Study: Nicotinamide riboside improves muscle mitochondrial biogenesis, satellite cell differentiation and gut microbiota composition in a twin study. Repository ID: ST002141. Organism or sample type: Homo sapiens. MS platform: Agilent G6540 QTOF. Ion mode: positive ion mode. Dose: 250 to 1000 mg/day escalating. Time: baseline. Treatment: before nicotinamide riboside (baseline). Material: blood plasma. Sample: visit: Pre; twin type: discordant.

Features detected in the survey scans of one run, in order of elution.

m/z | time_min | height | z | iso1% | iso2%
464.283 | 1.62 | 5.0e2 | - | - | -
347.313 | 1.62 | 4.2e2 | - | - | -
440.386 | 1.62 | 4.0e2 | - | - | -
466.292 | 1.63 | 1.5e3 | - | - | -
279.131 | 1.63 | 1.2e3 | - | - | -
540.367 | 1.63 | 1.1e3 | - | - | -
133.077 | 1.63 | 6.7e2 | - | - | -
301.187 | 1.63 | 5.7e2 | - | - | -
127.073 | 1.63 | 5.5e2 | - | - | -
227.175 | 1.64 | 1.3e3 | - | - | -
371.168 | 1.65 | 7.4e2 | - | - | -
454.329 | 1.65 | 7.4e2 | - | - | -
365.342 | 1.65 | 3.9e2 | - | - | -
59.072 | 1.65 | 3.8e2 | - | - | -
363.310 | 1.66 | 9.0e2 | - | - | -
510.361 | 1.66 | 8.2e2 | - | - | -
237.232 | 1.66 | 5.2e2 | - | - | -
156.112 | 1.66 | 4.9e2 | - | - | -
359.121 | 1.66 | 4.3e2 | - | - | -
227.153 | 1.67 | 7.0e2 | - | - | -
181.134 | 1.67 | 6.6e2 | - | - | -
358.092 | 1.67 | 6.3e2 | - | - | -
334.135 | 1.67 | 5.3e2 | - | - | -
59.060 | 1.68 | 5.6e2 | - | - | -
532.438 | 1.68 | 4.7e2 | - | - | -
488.311 | 1.68 | 4.5e2 | - | - | -
528.434 | 1.69 | 5.0e2 | - | - | -
193.142 | 1.69 | 4.4e2 | - | - | -
143.118 | 1.70 | 2.2e3 | - | - | -
337.143 | 1.70 | 1.1e3 | - | - | -
497.425 | 1.70 | 9.0e2 | - | - | -
257.225 | 1.70 | 4.8e2 | - | - | -
178.157 | 1.70 | 4.5e2 | - | - | -
364.308 | 1.70 | 4.3e2 | - | - | -
347.318 | 1.70 | 3.9e2 | - | - | -
279.157 | 1.70 | 3.7e2 | - | - | -
88.076 | 1.71 | 1.4e3 | - | - | -
234.043 | 1.71 | 8.6e2 | - | - | -
210.159 | 1.71 | 5.6e2 | - | - | -
290.283 | 1.71 | 4.8e2 | - | - | -
386.124 | 1.71 | 4.0e2 | - | - | -
302.197 | 1.72 | 1.4e3 | - | - | -
464.313 | 1.72 | 1.3e3 | 1 | 32 | -
226.180 | 1.72 | 9.1e2 | - | - | -
391.285 | 1.72 | 6.7e2 | - | - | -
242.220 | 1.72 | 6.4e2 | - | - | -
153.140 | 1.72 | 5.2e2 | - | - | -
272.233 | 1.72 | 5.1e2 | - | - | -
566.569 | 1.72 | 4.9e2 | - | - | -
708.497 | 1.72 | 4.9e2 | - | - | -
472.370 | 1.72 | 4.4e2 | - | - | -
746.558 | 1.72 | 3.8e2 | - | - | -
440.277 | 1.73 | 1.6e3 | - | - | -
548.276 | 1.73 | 9.7e2 | 1 | 43 | -
528.307 | 1.73 | 9.5e2 | - | - | -
312.159 | 1.73 | 7.1e2 | - | - | -
154.071 | 1.73 | 6.9e2 | - | - | -
132.065 | 1.73 | 5.9e2 | - | - | -
452.314 | 1.73 | 4.3e2 | - | - | -
703.561 | 1.73 | 3.8e2 | - | - | -
664.458 | 1.74 | 1.3e3 | - | - | -
485.358 | 1.74 | 6.5e2 | - | - | -
382.379 | 1.74 | 5.5e2 | - | - | -
410.348 | 1.74 | 4.1e2 | - | - | -
810.602 | 1.74 | 4.1e2 | - | - | -
119.089 | 1.75 | 5.0e2 | - | - | -
499.350 | 1.75 | 4.9e2 | - | - | -
256.171 | 1.75 | 4.5e2 | - | - | -
244.191 | 1.76 | 1.3e3 | - | - | -
183.112 | 1.76 | 1.3e3 | - | - | -
524.276 | 1.76 | 9.5e2 | - | - | -
171.149 | 1.76 | 5.9e2 | - | - | -
710.207 | 1.76 | 4.2e2 | - | - | -
339.345 | 1.77 | 1.7e3 | - | - | -
109.076 | 1.77 | 6.6e2 | - | - | -
289.291 | 1.77 | 5.0e2 | - | - | -
111.091 | 1.77 | 4.3e2 | - | - | -
504.306 | 1.78 | 1.3e3 | 1 | 41 | -
166.072 | 1.78 | 1.2e3 | - | - | -
541.370 | 1.78 | 7.9e2 | - | - | -
162.127 | 1.78 | 5.6e2 | - | - | -
732.545 | 1.78 | 4.7e2 | - | - | -
460.280 | 1.79 | 7.7e2 | - | - | -
702.538 | 1.79 | 5.8e2 | - | - | -
316.320 | 1.80 | 6.9e2 | - | - | -
155.118 | 1.80 | 6.0e2 | - | - | -
195.149 | 1.80 | 5.1e2 | - | - | -
234.099 | 1.80 | 4.6e2 | - | - | -
339.288 | 1.80 | 4.2e2 | - | - | -
512.335 | 1.81 | 2.1e3 | 1 | 28 | -
378.325 | 1.81 | 8.1e2 | - | - | -
340.175 | 1.81 | 8.1e2 | - | - | -
302.195 | 1.81 | 6.9e2 | - | - | -
372.273 | 1.81 | 5.0e2 | - | - | -
422.348 | 1.81 | 4.7e2 | - | - | -
107.070 | 1.81 | 4.1e2 | - | - | -
276.196 | 1.82 | 1.0e3 | - | - | -
111.055 | 1.82 | 5.8e2 | - | - | -
394.312 | 1.82 | 4.8e2 | - | - | -
230.174 | 1.82 | 3.8e2 | - | - | -
192.139 | 1.83 | 1.8e3 | - | - | -
279.170 | 1.83 | 7.2e2 | - | - | -
199.129 | 1.83 | 6.8e2 | - | - | -
761.585 | 1.83 | 5.0e2 | - | - | -
319.287 | 1.83 | 4.8e2 | - | - | -
150.128 | 1.83 | 4.1e2 | - | - | -
408.330 | 1.83 | 3.9e2 | - | - | -
527.435 | 1.84 | 1.3e3 | - | - | -
157.133 | 1.84 | 8.2e2 | - | - | -
557.442 | 1.84 | 4.6e2 | - | - | -
313.330 | 1.84 | 3.9e2 | - | - | -
452.358 | 1.84 | 3.8e2 | - | - | -
923.014 | 1.85 | 7.4e2 | - | - | -
203.064 | 1.85 | 6.1e2 | - | - | -
234.222 | 1.85 | 6.0e2 | - | - | -
309.298 | 1.85 | 5.6e2 | - | - | -
659.512 | 1.85 | 3.8e2 | - | - | -
133.079 | 1.85 | 3.7e2 | - | - | -
181.133 | 1.86 | 9.0e2 | - | - | -
347.315 | 1.86 | 6.8e2 | - | - | -
472.371 | 1.86 | 3.8e2 | - | - | -
516.249 | 1.86 | 3.8e2 | - | - | -
312.326 | 1.87 | 1.2e3 | - | - | -
364.143 | 1.87 | 6.8e2 | - | - | -
337.274 | 1.87 | 5.8e2 | - | - | -
173.128 | 1.87 | 5.7e2 | - | - | -
354.340 | 1.87 | 4.7e2 | - | - | -
287.167 | 1.87 | 4.6e2 | - | - | -
537.535 | 1.88 | 1.2e3 | - | - | -
260.070 | 1.88 | 1.1e3 | - | - | -
428.383 | 1.88 | 6.7e2 | - | - | -
213.196 | 1.88 | 5.5e2 | - | - | -
600.468 | 1.89 | 1.3e3 | - | - | -
282.280 | 1.89 | 7.7e2 | - | - | -
139.050 | 1.89 | 7.0e2 | - | - | -
262.255 | 1.89 | 4.8e2 | - | - | -
703.551 | 1.89 | 3.7e2 | - | - | -
181.072 | 1.90 | 1.2e3 | - | - | -
243.184 | 1.90 | 8.9e2 | - | - | -
262.252 | 1.90 | 6.4e2 | - | - | -
197.128 | 1.91 | 5.7e2 | - | - | -
251.153 | 1.91 | 4.5e2 | - | - | -
688.519 | 1.91 | 4.3e2 | - | - | -
476.276 | 1.92 | 1.1e3 | - | - | -
257.221 | 1.92 | 7.6e2 | - | - | -
288.192 | 1.92 | 7.3e2 | - | - | -
156.114 | 1.92 | 6.2e2 | - | - | -
145.076 | 1.92 | 4.2e2 | - | - | -
473.393 | 1.92 | 4.1e2 | - | - | -
708.511 | 1.93 | 1.7e3 | 1 | 51 | -
626.301 | 1.93 | 1.3e3 | 1 | 23 | -
409.200 | 1.93 | 8.4e2 | - | - | -
429.403 | 1.93 | 8.2e2 | - | - | -
227.156 | 1.93 | 8.0e2 | - | - | -
193.143 | 1.93 | 5.8e2 | - | - | -
319.281 | 1.93 | 4.1e2 | - | - | -
406.202 | 1.93 | 3.9e2 | - | - | -
383.398 | 1.94 | 1.4e3 | - | - | -
530.323 | 1.94 | 1.0e3 | 1 | 52 | -
266.221 | 1.94 | 6.9e2 | - | - | -
440.379 | 1.94 | 5.6e2 | - | - | -
310.165 | 1.95 | 2.0e3 | - | - | -
365.345 | 1.95 | 5.7e2 | - | - | -
564.248 | 1.96 | 9.4e2 | 1 | 55 | -
192.105 | 1.96 | 9.1e2 | - | - | -
313.153 | 1.96 | 8.4e2 | - | - | -
239.148 | 1.96 | 8.4e2 | - | - | -
391.280 | 1.96 | 6.0e2 | - | - | -
242.223 | 1.96 | 4.9e2 | - | - | -
157.170 | 1.96 | 4.3e2 | - | - | -
452.276 | 1.96 | 4.1e2 | - | - | -
615.181 | 1.96 | 4.1e2 | - | - | -
528.424 | 1.96 | 3.9e2 | - | - | -
538.348 | 1.97 | 1.0e3 | 1 | 33 | -
112.039 | 1.97 | 8.2e2 | - | - | -
210.161 | 1.97 | 5.9e2 | - | - | -
536.328 | 1.97 | 4.8e2 | - | - | -
300.203 | 1.97 | 4.8e2 | - | - | -
195.187 | 1.97 | 4.7e2 | - | - | -
222.112 | 1.97 | 4.7e2 | - | - | -
256.263 | 1.97 | 4.5e2 | - | - | -
1073.557 | 1.97 | 4.2e2 | 1 | 68 | -
1051.577 | 1.98 | 1.1e3 | 1 | 56 | -
570.255 | 1.98 | 6.6e2 | - | - | -
391.342 | 1.98 | 5.9e2 | - | - | -
169.134 | 1.98 | 5.8e2 | - | - | -
299.136 | 1.98 | 5.1e2 | - | - | -
386.125 | 1.98 | 4.9e2 | - | - | -
256.120 | 1.98 | 4.7e2 | - | - | -
313.327 | 1.98 | 4.2e2 | - | - | -
546.257 | 1.99 | 8.6e2 | - | - | -
1027.578 | 2.00 | 1.2e3 | 1 | 53 | -
312.154 | 2.00 | 7.8e2 | - | - | -
174.124 | 2.00 | 7.8e2 | - | - | -
1049.561 | 2.00 | 5.7e2 | - | - | -
364.307 | 2.00 | 4.6e2 | - | - | -
340.349 | 2.00 | 3.8e2 | - | - | -
1003.577 | 2.02 | 9.7e2 | 1 | 74 | -
540.251 | 2.02 | 9.0e2 | - | - | -
353.174 | 2.02 | 7.1e2 | - | - | -
